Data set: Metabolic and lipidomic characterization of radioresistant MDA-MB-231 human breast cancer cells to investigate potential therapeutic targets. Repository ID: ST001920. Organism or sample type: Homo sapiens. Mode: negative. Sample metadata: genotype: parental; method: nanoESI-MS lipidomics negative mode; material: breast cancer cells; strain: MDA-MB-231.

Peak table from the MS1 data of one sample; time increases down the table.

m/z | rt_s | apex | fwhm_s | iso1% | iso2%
593.3 | 56 | 3.4e3 | 10 | - | -
618.2 | 56 | 3.2e3 | 6 | - | -
606.2 | 56 | 2.7e3 | 5 | - | -
719.5 | 56 | 2.5e3 | 5 | - | -
592.8 | 56 | 2.4e3 | 5 | - | -
831.4 | 56 | 2.3e3 | 4 | - | -
540.2 | 56 | 3.4e3 | 6 | - | -
762.4 | 56 | 3.1e3 | 7 | - | -
746.6 | 56 | 2.6e3 | 1 | - | -
832.6 | 56 | 2.5e3 | 3 | - | -
1067.8 | 56 | 2.4e3 | 7 | - | -
835.1 | 56 | 2.2e3 | 4 | - | -
509.3 | 56 | 5.8e3 | 2 | - | -
789.4 | 56 | 5.5e3 | 14 | - | -
578.3 | 56 | 4.7e3 | 1 | 60 | -
806.5 | 56 | 3.1e3 | 1 | - | -
819.4 | 56 | 3.0e3 | 5 | - | -
1066.5 | 56 | 2.8e3 | 2 | - | -
750.5 | 56 | 2.7e3 | 4 | - | -
620.0 | 56 | 2.3e3 | 6 | - | -
807.4 | 57 | 4.6e3 | 6 | - | -
600.0 | 57 | 2.9e3 | 9 | - | -
820.4 | 57 | 2.9e3 | 6 | - | -
1042.3 | 57 | 2.4e3 | 4 | 63 | -
721.6 | 57 | 2.2e3 | 8 | - | -
596.4 | 57 | 4.8e3 | 1 | - | -
606.7 | 57 | 4.6e3 | 6 | - | -
886.7 | 57 | 4.8e3 | 2 | - | -
613.0 | 57 | 4.1e3 | 6 | - | -
883.6 | 57 | 3.2e3 | 5 | - | -
776.6 | 57 | 3.2e3 | 7 | 73 | -
791.5 | 57 | 3.1e3 | 3 | - | -
785.3 | 57 | 6.2e3 | 4 | - | -
576.1 | 57 | 4.3e3 | 5 | - | -
1040.5 | 57 | 3.1e3 | 8 | - | -
1042.1 | 57 | 2.3e3 | 11 | - | -
748.6 | 57 | 4.5e3 | 4 | 52 | -
592.9 | 57 | 3.7e3 | 2 | - | -
1064.4 | 57 | 3.4e3 | 7 | - | -
615.1 | 57 | 3.0e3 | 3 | - | -
614.7 | 57 | 2.7e3 | 2 | - | -
552.2 | 57 | 3.5e3 | 10 | 58 | -
818.4 | 57 | 3.5e3 | 3 | - | -
837.7 | 57 | 2.8e3 | 2 | - | -
1040.5 | 57 | 2.8e3 | 6 | - | -
619.1 | 57 | 2.5e3 | 10 | - | -
622.0 | 57 | 2.3e3 | 2 | - | -
567.9 | 57 | 4.9e3 | 2 | 48 | -
578.1 | 57 | 4.8e3 | 9 | 43 | -
551.1 | 57 | 3.5e3 | 8 | - | -
820.5 | 57 | 2.2e3 | 4 | - | -
591.2 | 57 | 3.8e3 | 9 | - | -
1041.6 | 57 | 2.9e3 | 5 | 72 | -
632.1 | 57 | 2.7e3 | 8 | - | -
577.7 | 57 | 2.5e3 | 1 | - | -
773.7 | 57 | 2.5e3 | 3 | - | -
1041.0 | 57 | 2.3e3 | 4 | - | -
634.1 | 57 | 2.2e3 | 12 | - | -
508.8 | 58 | 5.4e3 | 1 | - | -
613.1 | 58 | 4.3e3 | 2 | - | -
597.1 | 58 | 3.3e3 | 8 | - | -
578.7 | 58 | 2.2e3 | 2 | - | -
785.5 | 58 | 6.0e3 | 1 | - | -
863.7 | 58 | 5.1e3 | 2 | - | -
589.0 | 58 | 4.2e3 | 4 | - | -
833.6 | 58 | 3.3e3 | 9 | - | -
619.2 | 58 | 2.3e3 | 4 | - | -
592.4 | 58 | 3.1e3 | 1 | - | -
764.7 | 58 | 2.4e3 | 1 | - | -
819.4 | 58 | 2.3e3 | 9 | - | -
597.2 | 58 | 3.7e3 | 8 | - | -
746.5 | 58 | 2.4e3 | 3 | - | -
601.1 | 58 | 2.2e3 | 9 | - | -
862.6 | 58 | 3.0e3 | 7 | - | -
719.6 | 58 | 2.6e3 | 4 | - | -
835.6 | 58 | 6.1e3 | 5 | - | -
560.3 | 58 | 5.3e3 | 9 | - | -
557.3 | 58 | 3.5e3 | 3 | - | -
540.2 | 58 | 3.2e3 | 6 | 51 | -
598.1 | 58 | 2.8e3 | 8 | - | -
507.0 | 58 | 2.8e3 | 4 | - | -
600.4 | 58 | 2.8e3 | 5 | - | -
640.1 | 58 | 2.7e3 | 6 | - | -
510.5 | 58 | 2.6e3 | 1 | - | -
577.2 | 58 | 2.5e3 | 5 | - | -
597.7 | 58 | 2.3e3 | 2 | - | -
523.1 | 58 | 2.3e3 | 4 | - | -
626.5 | 58 | 2.2e3 | 2 | - | -
861.8 | 58 | 3.2e3 | 3 | - | -
632.9 | 58 | 3.1e3 | 12 | - | -
611.4 | 58 | 5.2e3 | 4 | - | -
835.8 | 58 | 4.1e3 | 1 | - | -
758.3 | 58 | 3.8e3 | 11 | - | -
618.1 | 58 | 3.2e3 | 5 | - | -
1062.3 | 58 | 2.3e3 | 7 | - | -
1088.9 | 58 | 2.3e3 | 3 | - | -
837.2 | 58 | 2.2e3 | 3 | 85 | -
557.0 | 59 | 4.9e3 | 7 | - | -
591.1 | 59 | 4.2e3 | 12 | - | -
809.0 | 59 | 3.9e3 | 5 | - | -
532.9 | 59 | 2.9e3 | 1 | - | -
1012.3 | 59 | 2.4e3 | 3 | 74 | -
614.7 | 59 | 2.3e3 | 1 | - | -
812.5 | 59 | 2.3e3 | 10 | - | -
592.2 | 59 | 4.1e3 | 5 | - | -
568.1 | 59 | 5.3e3 | 7 | - | -
886.6 | 59 | 5.2e3 | 3 | - | -
583.5 | 59 | 3.7e3 | 1 | - | -
775.6 | 59 | 2.9e3 | 4 | - | -
844.5 | 59 | 2.9e3 | 6 | - | -
1069.9 | 59 | 2.4e3 | 1 | - | -
582.8 | 59 | 6.0e3 | 6 | - | -
631.0 | 59 | 2.8e3 | 10 | - | -
778.5 | 59 | 2.4e3 | 8 | - | -
790.5 | 59 | 5.0e3 | 8 | - | -
807.0 | 59 | 3.8e3 | 5 | - | -
818.5 | 59 | 3.4e3 | 5 | - | -
507.2 | 59 | 2.8e3 | 2 | - | -
512.1 | 59 | 2.7e3 | 11 | - | -
722.6 | 59 | 2.6e3 | 5 | - | -
511.4 | 59 | 3.8e3 | 1 | - | -
607.9 | 59 | 3.7e3 | 2 | - | -
551.2 | 59 | 3.6e3 | 9 | - | -
836.6 | 59 | 3.5e3 | 4 | - | -
834.6 | 59 | 3.2e3 | 6 | - | -
790.7 | 59 | 2.6e3 | 1 | - | -
508.5 | 59 | 2.3e3 | 1 | - | -
807.9 | 59 | 5.8e3 | 19 | - | -
888.7 | 59 | 4.5e3 | 5 | - | -
588.9 | 59 | 4.0e3 | 3 | - | -
552.1 | 59 | 3.5e3 | 10 | - | -
789.9 | 59 | 3.1e3 | 3 | - | -
1067.5 | 59 | 2.7e3 | 3 | - | -
609.3 | 60 | 5.0e3 | 1 | - | -
718.6 | 60 | 3.9e3 | 4 | - | -
511.7 | 60 | 3.5e3 | 4 | - | -
861.6 | 60 | 3.4e3 | 2 | - | -
589.6 | 60 | 3.1e3 | 2 | - | -
746.5 | 60 | 2.8e3 | 2 | - | -
648.8 | 60 | 2.4e3 | 21 | - | -
811.5 | 60 | 2.4e3 | 8 | - | -
580.2 | 60 | 4.4e3 | 7 | - | -
508.7 | 60 | 3.9e3 | 1 | - | -
750.6 | 60 | 2.7e3 | 9 | - | -
762.3 | 60 | 3.3e3 | 7 | - | -
719.7 | 60 | 3.1e3 | 1 | - | -
719.6 | 60 | 3.1e3 | 3 | - | -
589.6 | 60 | 2.7e3 | 1 | - | -
507.2 | 60 | 2.4e3 | 8 | - | -
837.5 | 60 | 3.1e3 | 4 | - | -
576.4 | 60 | 2.9e3 | 5 | - | -
863.6 | 60 | 6.2e3 | 2 | - | -
776.6 | 60 | 3.0e3 | 5 | - | -
508.1 | 60 | 2.2e3 | 7 | - | -
607.0 | 60 | 4.9e3 | 14 | - | -
590.9 | 60 | 3.4e3 | 3 | - | -
576.1 | 60 | 3.1e3 | 9 | - | -
774.5 | 60 | 3.0e3 | 8 | - | -
588.6 | 60 | 2.9e3 | 2 | - | -
579.1 | 60 | 2.7e3 | 8 | - | -
1042.5 | 60 | 2.4e3 | 6 | - | -
612.9 | 60 | 4.8e3 | 8 | - | -
592.0 | 60 | 4.4e3 | 2 | - | -
577.9 | 60 | 4.2e3 | 3 | - | -
606.4 | 60 | 3.3e3 | 3 | - | -
831.5 | 60 | 3.0e3 | 3 | 76 | -
883.6 | 60 | 2.9e3 | 3 | - | -
1014.1 | 60 | 2.2e3 | 5 | - | -
590.3 | 60 | 3.6e3 | 2 | - | -
773.6 | 60 | 3.0e3 | 7 | - | -
791.5 | 60 | 2.6e3 | 3 | - | -
635.0 | 60 | 2.5e3 | 8 | - | -
1012.6 | 60 | 2.3e3 | 6 | - | -
558.5 | 61 | 5.3e3 | 1 | - | -
588.3 | 61 | 5.0e3 | 4 | - | -
509.7 | 61 | 3.2e3 | 3 | - | -
745.6 | 61 | 2.4e3 | 5 | - | -
631.6 | 61 | 2.2e3 | 3 | - | -
608.2 | 61 | 6.1e3 | 12 | - | -
596.4 | 61 | 4.9e3 | 3 | - | -
578.1 | 61 | 4.8e3 | 6 | - | -
748.6 | 61 | 4.7e3 | 3 | - | -
560.0 | 61 | 4.5e3 | 5 | - | -
612.2 | 61 | 4.3e3 | 4 | - | -
864.7 | 61 | 4.0e3 | 2 | - | -
806.3 | 61 | 2.5e3 | 2 | - | -
624.2 | 61 | 2.3e3 | 18 | - | -
633.1 | 61 | 2.3e3 | 1 | - | -
748.6 | 61 | 4.7e3 | 5 | - | -
886.5 | 61 | 4.5e3 | 4 | - | -
775.6 | 61 | 3.2e3 | 4 | - | -
550.5 | 61 | 3.0e3 | 4 | - | -
568.7 | 61 | 2.5e3 | 1 | - | -
790.7 | 61 | 2.4e3 | 1 | - | -
596.2 | 61 | 6.1e3 | 13 | - | -
809.9 | 61 | 3.4e3 | 3 | - | -
618.2 | 61 | 2.9e3 | 7 | - | -
630.5 | 61 | 2.4e3 | 7 | - | -
812.3 | 61 | 2.2e3 | 4 | - | -
718.6 | 61 | 4.6e3 | 5 | 65 | -
549.1 | 61 | 3.3e3 | 10 | - | -
1039.5 | 61 | 3.2e3 | 4 | - | -
575.7 | 61 | 2.7e3 | 5 | - | -
550.8 | 61 | 2.3e3 | 1 | - | -
1087.0 | 61 | 2.3e3 | 2 | - | -
616.0 | 61 | 5.3e3 | 8 | - | -
534.2 | 61 | 3.9e3 | 5 | - | -
1014.6 | 61 | 2.7e3 | 9 | - | -
640.0 | 61 | 2.7e3 | 6 | - | -
598.7 | 61 | 2.6e3 | 21 | - | -
598.1 | 61 | 2.2e3 | 6 | - | -
539.1 | 61 | 6.1e3 | 10 | - | -
589.0 | 61 | 4.3e3 | 10 | - | -
861.6 | 61 | 3.0e3 | 1 | - | -
889.7 | 61 | 2.9e3 | 5 | - | -
551.6 | 61 | 2.2e3 | 1 | - | -
1036.8 | 61 | 2.2e3 | 9 | - | -
863.6 | 61 | 6.3e3 | 3 | - | -
886.6 | 61 | 5.1e3 | 5 | - | -
836.6 | 61 | 3.8e3 | 4 | 57 | -
776.6 | 61 | 3.5e3 | 4 | 60 | -
550.2 | 61 | 3.5e3 | 7 | - | -
844.5 | 61 | 2.3e3 | 10 | - | -
1068.6 | 61 | 2.2e3 | 9 | - | -
805.5 | 62 | 3.2e3 | 6 | - | -
1038.5 | 62 | 2.2e3 | 7 | - | -
592.1 | 62 | 4.6e3 | 7 | - | -
1040.6 | 62 | 3.0e3 | 8 | 73 | -
533.4 | 62 | 2.9e3 | 1 | - | -
1065.4 | 62 | 2.6e3 | 2 | - | -
635.0 | 62 | 2.3e3 | 2 | - | -
764.4 | 62 | 2.2e3 | 6 | - | -
612.6 | 62 | 4.2e3 | 2 | - | -
558.2 | 62 | 4.1e3 | 7 | - | -
837.6 | 62 | 3.1e3 | 5 | 72 | -
746.5 | 62 | 3.1e3 | 5 | - | -
774.6 | 62 | 3.0e3 | 5 | - | -
806.7 | 62 | 2.8e3 | 6 | - | -
579.3 | 62 | 2.6e3 | 1 | - | -
761.8 | 62 | 3.9e3 | 5 | - | -
834.5 | 62 | 3.6e3 | 4 | - | -
862.6 | 62 | 2.6e3 | 6 | - | -
1065.8 | 62 | 2.6e3 | 14 | - | -
642.0 | 62 | 2.6e3 | 10 | - | -
538.7 | 62 | 4.8e3 | 4 | - | -
556.8 | 62 | 4.5e3 | 9 | - | -
611.6 | 62 | 3.6e3 | 4 | - | -
581.9 | 62 | 3.1e3 | 5 | - | -
775.6 | 62 | 3.0e3 | 5 | - | -
560.4 | 62 | 4.5e3 | 1 | - | -
607.8 | 62 | 4.4e3 | 7 | - | -
759.3 | 62 | 4.1e3 | 6 | - | -
808.4 | 62 | 3.8e3 | 1 | - | -
510.2 | 62 | 3.6e3 | 4 | - | -
614.0 | 62 | 3.6e3 | 12 | - | -
792.4 | 62 | 2.3e3 | 7 | 67 | -
1067.5 | 62 | 2.6e3 | 9 | - | -
511.3 | 62 | 6.0e3 | 4 | - | -
749.6 | 62 | 3.6e3 | 2 | - | -
1040.5 | 62 | 2.8e3 | 4 | - | -
833.1 | 62 | 2.3e3 | 2 | - | -
787.4 | 63 | 6.0e3 | 3 | - | -
834.5 | 63 | 3.7e3 | 5 | - | -
569.3 | 63 | 2.8e3 | 6 | - | -
773.6 | 63 | 2.6e3 | 5 | - | -
716.5 | 63 | 2.2e3 | 3 | - | -
758.0 | 63 | 4.4e3 | 2 | - | -
550.2 | 63 | 3.6e3 | 6 | - | -
533.1 | 63 | 3.3e3 | 3 | - | -
812.4 | 63 | 2.8e3 | 5 | - | -
720.6 | 63 | 2.4e3 | 6 | - | -
745.6 | 63 | 2.2e3 | 5 | - | -
508.5 | 63 | 3.2e3 | 1 | - | -
590.5 | 63 | 3.1e3 | 2 | - | -
598.1 | 63 | 3.0e3 | 7 | - | -
1067.0 | 63 | 2.6e3 | 12 | - | -
818.5 | 63 | 3.9e3 | 7 | - | -
784.8 | 63 | 3.3e3 | 3 | - | -
581.2 | 63 | 3.1e3 | 14 | - | -
805.4 | 63 | 2.4e3 | 1 | - | -
844.4 | 63 | 2.4e3 | 4 | 74 | -
1063.3 | 63 | 2.2e3 | 24 | - | -
580.3 | 63 | 3.7e3 | 3 | - | -
615.3 | 63 | 3.2e3 | 7 | - | -
783.7 | 63 | 3.1e3 | 11 | - | -
774.5 | 63 | 2.9e3 | 4 | - | -
600.0 | 63 | 2.7e3 | 11 | - | -
561.7 | 63 | 6.1e3 | 1 | - | -
606.3 | 63 | 3.3e3 | 3 | - | -
632.8 | 63 | 2.9e3 | 10 | - | -
834.2 | 63 | 2.5e3 | 4 | - | -
1068.5 | 63 | 2.3e3 | 1 | - | -
583.0 | 63 | 5.6e3 | 12 | - | -
761.5 | 63 | 5.2e3 | 8 | - | -
863.6 | 63 | 5.1e3 | 2 | - | -
836.5 | 63 | 4.2e3 | 3 | - | -
888.6 | 63 | 4.0e3 | 5 | 88 | -
588.5 | 63 | 3.1e3 | 2 | - | -
807.3 | 63 | 4.7e3 | 5 | - | -
567.1 | 63 | 4.7e3 | 5 | - | -
1067.0 | 63 | 2.7e3 | 1 | - | -
634.1 | 63 | 2.2e3 | 11 | - | -
649.1 | 63 | 2.2e3 | 5 | - | -
578.1 | 64 | 4.9e3 | 5 | - | -
810.3 | 64 | 3.0e3 | 6 | - | -
539.8 | 64 | 2.7e3 | 2 | - | -
831.2 | 64 | 2.4e3 | 1 | - | -
624.3 | 64 | 2.4e3 | 6 | - | -
1059.9 | 64 | 2.3e3 | 11 | - | -
594.9 | 64 | 4.6e3 | 2 | - | -
805.5 | 64 | 3.8e3 | 2 | - | -
551.2 | 64 | 3.5e3 | 7 | - | -
631.0 | 64 | 3.1e3 | 6 | - | -
617.3 | 64 | 2.8e3 | 3 | - | -
805.8 | 64 | 2.6e3 | 2 | - | -
588.2 | 64 | 5.3e3 | 6 | - | -
590.1 | 64 | 4.4e3 | 8 | - | -
888.6 | 64 | 4.3e3 | 6 | - | -
758.3 | 64 | 4.3e3 | 8 | - | -
552.2 | 64 | 3.3e3 | 10 | 42 | -
618.1 | 64 | 3.1e3 | 8 | - | -
816.5 | 64 | 2.4e3 | 9 | - | -
777.5 | 64 | 2.3e3 | 3 | - | -
813.7 | 64 | 2.2e3 | 8 | - | -
537.9 | 64 | 5.6e3 | 8 | - | -
835.6 | 64 | 5.4e3 | 7 | - | -
596.4 | 64 | 4.3e3 | 1 | 57 | -
534.3 | 64 | 4.2e3 | 5 | - | -
861.6 | 64 | 3.8e3 | 5 | 72 | -
819.5 | 64 | 3.4e3 | 7 | 56 | -
719.6 | 64 | 3.1e3 | 5 | - | -
833.6 | 64 | 3.1e3 | 13 | - | -
591.4 | 64 | 2.7e3 | 1 | - | -
507.1 | 64 | 2.7e3 | 8 | - | -
863.6 | 64 | 5.9e3 | 3 | 62 | -
790.4 | 64 | 4.5e3 | 6 | - | -
613.0 | 64 | 3.7e3 | 1 | - | -
809.5 | 64 | 4.1e3 | 18 | - | -
759.0 | 64 | 3.4e3 | 5 | - | -
911.6 | 64 | 2.3e3 | 3 | 66 | -
612.3 | 64 | 4.6e3 | 3 | - | -
719.6 | 65 | 2.9e3 | 9 | - | -
812.4 | 65 | 2.3e3 | 6 | - | -
595.4 | 65 | 5.1e3 | 1 | - | -
641.2 | 65 | 2.9e3 | 3 | - | -
630.3 | 65 | 2.7e3 | 5 | - | -
1067.7 | 65 | 2.5e3 | 2 | - | -
595.2 | 65 | 6.1e3 | 17 | - | -
808.0 | 65 | 5.5e3 | 14 | - | -
785.1 | 65 | 4.9e3 | 5 | - | -
819.6 | 65 | 3.0e3 | 7 | - | -
890.6 | 65 | 2.6e3 | 7 | - | -
833.1 | 65 | 2.5e3 | 3 | - | -
883.6 | 65 | 2.5e3 | 6 | - | -
783.4 | 65 | 2.4e3 | 6 | - | -
622.3 | 65 | 2.2e3 | 6 | - | -
732.5 | 65 | 2.2e3 | 5 | - | -
809.9 | 65 | 3.7e3 | 18 | 55 | -
757.8 | 65 | 3.6e3 | 3 | - | -
833.6 | 65 | 3.2e3 | 14 | - | -
635.0 | 65 | 2.2e3 | 2 | - | -
634.4 | 65 | 2.2e3 | 8 | - | -
761.2 | 65 | 5.2e3 | 8 | - | -
597.2 | 65 | 4.0e3 | 8 | - | -
593.4 | 65 | 3.8e3 | 7 | - | -
593.2 | 65 | 3.7e3 | 6 | - | -
580.1 | 65 | 3.5e3 | 6 | - | -
837.7 | 65 | 2.6e3 | 1 | - | -
610.8 | 65 | 5.6e3 | 6 | - | -
557.0 | 65 | 4.8e3 | 6 | - | -
606.9 | 65 | 4.7e3 | 7 | - | -
617.0 | 65 | 3.3e3 | 12 | - | -
589.6 | 65 | 3.1e3 | 3 | - | -
746.6 | 65 | 2.7e3 | 5 | - | -
598.2 | 65 | 2.7e3 | 10 | - | -
605.8 | 65 | 2.2e3 | 7 | - | -
613.2 | 65 | 3.8e3 | 1 | - | -
834.5 | 65 | 3.2e3 | 2 | - | -
569.1 | 65 | 3.1e3 | 4 | - | -
883.6 | 65 | 2.9e3 | 9 | - | -
784.6 | 65 | 2.9e3 | 1 | - | -
639.2 | 65 | 2.3e3 | 1 | - | -
634.2 | 65 | 2.2e3 | 10 | - | -
508.4 | 65 | 2.6e3 | 4 | - | -
568.4 | 66 | 5.1e3 | 1 | - | -
595.8 | 66 | 4.5e3 | 4 | - | -
566.8 | 66 | 4.0e3 | 2 | - | -
1012.5 | 66 | 2.2e3 | 6 | - | -
733.4 | 66 | 2.2e3 | 7 | - | -
785.4 | 66 | 5.2e3 | 1 | - | -
576.3 | 66 | 3.3e3 | 2 | - | -
580.1 | 66 | 3.2e3 | 2 | - | -
550.8 | 66 | 2.5e3 | 2 | - | -
749.6 | 66 | 2.4e3 | 5 | - | -
614.9 | 66 | 2.4e3 | 8 | - | -
626.1 | 66 | 2.3e3 | 12 | - | -
789.6 | 66 | 5.4e3 | 4 | - | -
818.5 | 66 | 4.0e3 | 4 | 58 | -
567.4 | 66 | 4.0e3 | 3 | - | -
805.4 | 66 | 3.2e3 | 6 | - | -
